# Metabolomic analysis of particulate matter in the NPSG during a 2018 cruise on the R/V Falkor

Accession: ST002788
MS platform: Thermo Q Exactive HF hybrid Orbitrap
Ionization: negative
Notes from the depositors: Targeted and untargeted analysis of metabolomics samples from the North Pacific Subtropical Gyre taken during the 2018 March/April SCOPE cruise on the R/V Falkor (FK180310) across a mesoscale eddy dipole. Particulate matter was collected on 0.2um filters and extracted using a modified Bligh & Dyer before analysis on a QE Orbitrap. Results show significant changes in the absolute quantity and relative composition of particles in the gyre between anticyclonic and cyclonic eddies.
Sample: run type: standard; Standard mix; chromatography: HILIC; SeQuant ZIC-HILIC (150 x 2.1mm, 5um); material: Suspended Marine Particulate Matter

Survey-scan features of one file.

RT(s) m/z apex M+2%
102 354.234 2.0e5 -
102 61.009 1.7e5 -
103 60.869 4.5e5 -
103 257.103 1.3e5 -
104 61.001 6.1e5 -
104 357.256 3.2e5 -
104 85.998 1.2e5 -
104 241.108 1.0e5 -
105 172.138 4.4e5 -
105 210.023 1.8e5 -
105 107.933 8.4e4 -
106 428.837 1.7e5 -
106 60.980 1.6e5 -
106 194.043 1.2e5 -
106 307.140 8.6e4 -
107 199.043 2.8e5 -
107 213.149 2.6e5 -
107 375.262 2.4e5 -
107 99.925 1.1e5 -
108 358.262 5.7e5 -
108 227.129 1.3e5 -
108 101.034 1.0e5 -
109 215.165 1.4e5 -
109 173.118 1.2e5 -
110 61.027 2.7e5 -
110 354.234 1.7e5 -
110 347.172 1.7e5 -
110 356.247 1.4e5 -
110 158.007 8.6e4 -
111 373.250 2.3e5 -
111 372.243 1.1e5 -
111 391.198 9.8e4 -
111 157.086 8.1e4 -
112 143.107 5.1e5 -
112 128.034 8.5e4 -
113 325.083 1.5e5 -
113 375.203 1.5e5 -
114 61.010 1.2e5 -
114 360.277 2.9e5 -
114 183.102 8.6e4 -
115 227.366 1.8e5 -
115 182.955 1.1e5 -
115 219.124 1.1e5 -
115 142.962 9.4e4 -
116 60.870 5.4e5 -
116 361.284 4.6e5 -
116 136.076 1.1e5 -
116 160.051 1.0e5 -
117 121.028 4.2e5 -
117 84.008 1.7e5 -
117 93.008 1.5e5 -
117 199.043 1.0e5 -
118 113.060 1.1e5 -
118 173.082 1.1e5 -
118 220.179 8.6e4 -
119 85.998 1.6e5 -
119 137.940 1.5e5 -
119 242.176 1.3e5 -
119 390.252 1.3e5 -
119 154.946 1.2e5 -
119 400.869 1.0e5 -
119 388.112 8.2e4 -
120 129.091 2.8e5 -
120 146.024 8.2e4 -
120 243.087 7.8e4 -
121 267.059 5.1e5 -
121 376.272 1.9e5 -
121 243.171 1.6e5 -
121 303.145 9.8e4 -
122 207.012 1.3e5 -
123 377.279 3.5e5 -
123 185.027 2.2e5 -
123 158.911 1.2e5 -
123 160.911 9.8e4 -
124 61.027 2.5e5 -
124 227.362 1.9e5 -
124 378.283 1.6e5 -
124 277.156 9.4e4 -
124 352.895 8.8e4 -
125 61.017 5.2e5 -
125 105.045 4.8e5 -
125 121.051 4.0e5 -
125 129.055 2.9e5 -
125 186.078 2.5e5 -
125 205.867 1.7e5 -
125 229.108 1.4e5 -
125 189.113 9.4e4 -
125 214.832 8.0e4 -
126 65.013 6.4e5 -
126 92.024 6.2e5 -
126 68.013 5.9e5 -
126 82.029 5.6e5 -
126 123.055 5.1e5 -
126 148.051 5.0e5 -
126 81.045 4.9e5 -
126 120.056 4.8e5 -
126 150.066 4.1e5 -
126 111.055 4.0e5 -
126 136.051 3.6e5 -
126 159.066 3.4e5 -
126 163.062 3.4e5 -
126 66.009 3.0e5 -
126 114.019 2.2e5 -
126 122.035 2.2e5 -
126 96.056 2.0e5 -
126 173.082 1.9e5 -
126 97.040 1.8e5 -
126 137.035 1.7e5 -
126 162.066 1.7e5 -
126 144.056 1.7e5 -
126 93.008 1.6e5 -
126 125.035 1.5e5 -
126 108.056 1.4e5 -
126 121.040 1.4e5 -
126 172.062 1.3e5 -
126 135.055 1.3e5 -
126 239.140 1.3e5 -
126 160.051 1.2e5 -
126 346.872 1.2e5 -
127 60.870 6.0e5 -
127 383.096 1.5e5 -
127 229.144 1.1e5 -
127 136.076 1.3e5 -
127 157.015 1.2e5 -
127 199.097 1.2e5 -
127 202.073 8.8e4 -
128 171.102 3.1e5 -
128 549.162 2.7e5 -
128 235.119 1.9e5 -
129 215.092 3.8e5 -
129 187.097 1.8e5 -
129 99.019 1.5e5 -
129 154.086 1.2e5 -
129 373.187 1.1e5 -
129 287.114 9.4e4 -
129 191.093 9.2e4 -
130 393.274 4.4e5 -
130 229.156 2.8e5 -
130 307.140 2.1e5 -
130 233.103 1.4e5 -
130 138.019 8.5e4 -
131 259.119 5.6e5 -
131 348.086 4.1e5 -
131 185.081 3.7e5 -
131 406.109 3.7e5 -
131 291.145 3.4e5 -
131 87.008 3.2e5 -
131 243.124 3.1e5 -
131 392.267 3.0e5 -
131 374.257 2.7e5 -
131 217.108 2.6e5 -
131 219.087 2.4e5 -
131 303.145 2.1e5 -
131 157.086 2.1e5 -
131 409.269 1.9e5 -
131 219.066 1.9e5 -
131 275.114 1.7e5 -
131 198.078 1.7e5 -
131 227.092 1.3e5 -
131 300.193 1.3e5 -
131 389.246 1.3e5 -
131 155.070 1.2e5 -
131 243.087 1.2e5 -
131 133.040 1.1e5 -
131 257.103 1.0e5 -
132 237.124 4.3e5 -
132 203.092 3.4e5 -
132 335.172 3.2e5 -
132 201.077 3.2e5 -
132 219.124 2.6e5 -
132 273.135 2.6e5 -
132 245.103 2.5e5 -
132 273.098 1.4e5 -
132 173.118 1.3e5 -
132 391.198 1.3e5 -
132 375.203 1.3e5 -
132 241.108 1.2e5 -
132 117.091 1.1e5 -
132 331.176 9.4e4 -
133 60.870 6.1e5 -
133 143.070 2.4e5 -
133 60.977 1.6e5 -
134 101.023 1.4e5 -
134 263.114 7.6e4 -
135 97.065 2.1e5 -
136 60.967 5.7e5 -
136 60.974 1.5e5 -
137 275.150 8.6e4 -
138 60.979 1.3e5 -
140 61.004 1.6e5 -
140 115.039 1.5e5 -
140 134.981 1.4e5 -
140 90.970 5.4e5 -
140 238.949 2.0e5 -
140 85.998 1.1e5 -
141 132.983 5.1e5 -
141 142.962 1.3e5 -
141 102.055 1.1e5 -
142 68.013 6.4e5 -
142 136.051 6.2e5 -
142 148.051 6.2e5 -
142 134.035 5.9e5 -
142 81.045 5.6e5 -
142 163.062 5.6e5 -
142 123.055 5.4e5 -
142 159.067 5.3e5 -
142 131.035 4.9e5 -
142 171.067 4.7e5 -
142 65.997 4.7e5 -
142 150.066 4.7e5 -
142 66.009 4.5e5 -
142 157.051 4.3e5 -
142 186.078 4.3e5 -
142 122.035 4.3e5 -
142 147.067 4.2e5 -
142 133.051 4.2e5 -
142 107.024 3.9e5 -
142 110.035 3.8e5 -
142 175.062 3.8e5 -
142 118.040 3.6e5 -
142 124.051 3.5e5 -
142 162.067 3.4e5 -
142 138.066 3.4e5 -
142 95.024 3.3e5 -
142 146.071 2.8e5 -
142 198.078 2.6e5 -
142 144.056 2.6e5 -
142 96.056 2.4e5 -
142 108.019 2.3e5 -
142 99.019 2.1e5 -
142 172.062 2.1e5 -
142 111.019 2.0e5 -
142 97.040 1.9e5 -
142 74.024 1.6e5 -
142 202.073 1.4e5 -
142 75.008 1.3e5 -
142 210.059 8.4e4 -
142 146.024 7.6e4 -
142 96.984 7.0e4 -
143 60.870 5.2e5 -
143 130.040 4.1e5 -
143 133.040 1.0e5 -
144 61.027 3.0e5 -
145 399.130 1.4e5 -
145 133.984 1.3e5 -
146 236.093 1.7e5 -
147 61.115 6.3e5 -
148 273.098 9.7e4 -
149 61.011 1.3e5 -
149 61.004 1.2e5 -
149 155.999 1.0e5 -
150 291.145 1.1e5 -
150 134.071 9.6e4 -
151 161.081 4.1e5 -
151 101.060 2.7e5 -
151 201.113 1.5e5 -
151 96.008 1.3e5 -
151 61.009 1.2e5 -
151 111.044 9.8e4 -
151 247.119 9.5e4 -
152 61.027 2.5e5 -
152 209.045 1.3e5 -
153 78.918 1.6e5 -
153 157.015 1.3e5 -
155 205.867 1.1e5 -
155 304.921 8.7e4 -
157 60.957 2.7e5 -
157 117.091 1.1e5 -
157 141.965 1.1e5 -
158 428.837 1.9e5 -
158 257.103 1.1e5 -
158 227.201 1.1e5 -
159 198.956 1.3e5 -
160 125.035 4.1e5 -
160 61.027 2.8e5 -
160 100.039 1.5e5 -
160 347.171 1.3e5 -
161 60.957 2.6e5 -
161 335.172 1.2e5 -
162 426.839 1.9e5 -
162 144.974 1.3e5 -
162 213.073 1.1e5 -
162 214.080 9.5e4 -
163 134.071 1.2e5 -
163 77.968 7.1e4 -
164 61.003 1.9e5 -
164 61.010 1.3e5 -
164 157.086 8.7e4 -
166 136.076 1.0e5 -
167 146.024 1.1e5 -
168 249.970 2.0e5 -
168 61.009 1.6e5 -
168 220.179 7.1e4 -
169 239.140 9.2e4 -
170 191.093 1.1e5 -
170 273.098 1.0e5 -
170 257.103 9.1e4 -
170 111.044 6.7e4 -
172 238.949 1.6e5 -
172 142.962 1.0e5 -
173 317.161 1.9e5 -
173 85.998 1.3e5 -
173 60.979 1.2e5 -
173 335.171 1.2e5 -
174 124.990 4.3e5 -
175 61.017 6.4e5 -
175 120.056 6.4e5 -
175 105.045 6.4e5 -
175 82.040 5.4e5 -
175 118.040 5.3e5 -
175 131.035 5.1e5 -
175 130.040 5.0e5 -
175 121.051 4.6e5 -
175 171.067 4.4e5 -
175 133.051 4.2e5 -
175 157.051 4.2e5 -
175 81.045 4.1e5 -
175 198.078 2.8e5 -
175 144.056 2.7e5 -
175 96.959 2.5e5 -
175 97.040 2.2e5 -
175 189.077 1.8e5 -
175 213.089 1.5e5 -
175 115.039 1.3e5 -
175 108.056 1.3e5 -
175 96.008 1.1e5 -
175 130.063 8.9e4 -
175 301.130 7.8e4 -
175 61.036 2.3e5 -
176 60.870 4.8e5 -
176 61.017 2.6e5 -
176 60.974 1.5e5 -
177 60.967 6.3e5 -
177 239.140 1.2e5 -
177 113.060 1.1e5 -
179 185.154 1.3e5 -
180 148.051 4.7e5 -
180 74.024 1.3e5 -
181 68.013 5.8e5 -
181 136.051 3.9e5 -
181 111.055 3.4e5 -
181 134.071 2.0e5 -
181 96.056 1.5e5 -
181 160.051 1.0e5 -
181 220.179 8.1e4 -
182 233.103 1.4e5 -
182 315.145 8.6e4 -
183 99.019 2.9e5 -
183 135.970 2.4e5 -
183 108.019 1.9e5 -
184 117.928 1.4e5 -
184 219.124 1.1e5 -
184 134.981 1.0e5 -
185 138.066 2.3e5 -
185 149.046 1.6e5 -
185 189.077 1.6e5 -
185 94.029 8.2e4 -
185 163.062 4.3e5 -
185 130.040 3.6e5 -
185 437.803 3.0e5 -
185 61.027 2.7e5 -
185 526.736 1.6e5 -
185 328.906 1.5e5 -
185 439.800 1.2e5 -
185 278.133 1.0e5 -
186 92.024 6.4e5 -
186 121.051 5.5e5 -
186 517.770 3.2e5 -
186 95.024 2.8e5 -
186 296.798 2.8e5 -
186 649.809 2.6e5 -
186 108.056 1.8e5 -
186 61.998 1.5e5 -
186 60.979 1.3e5 -
186 96.911 1.1e5 -
186 206.870 7.9e4 -
187 194.868 5.0e5 -
187 216.830 3.6e5 -
187 348.870 2.5e5 -
187 383.733 1.9e5 -
187 285.800 1.9e5 -
187 519.768 1.8e5 -
187 294.765 1.2e5 -
187 223.798 9.5e4 -
188 125.899 3.4e5 -
189 198.865 1.2e5 -
190 212.834 6.4e5 -
190 60.870 4.5e5 -
190 196.866 4.1e5 -
190 207.865 4.0e5 -
190 107.933 2.8e5 -
190 283.802 1.7e5 -
190 385.731 1.2e5 -
190 115.932 8.9e4 -
191 294.800 6.4e5 -
191 292.802 5.0e5 -
191 303.766 3.0e5 -
191 515.772 2.7e5 -
191 508.769 1.3e5 -
192 145.051 6.3e5 -
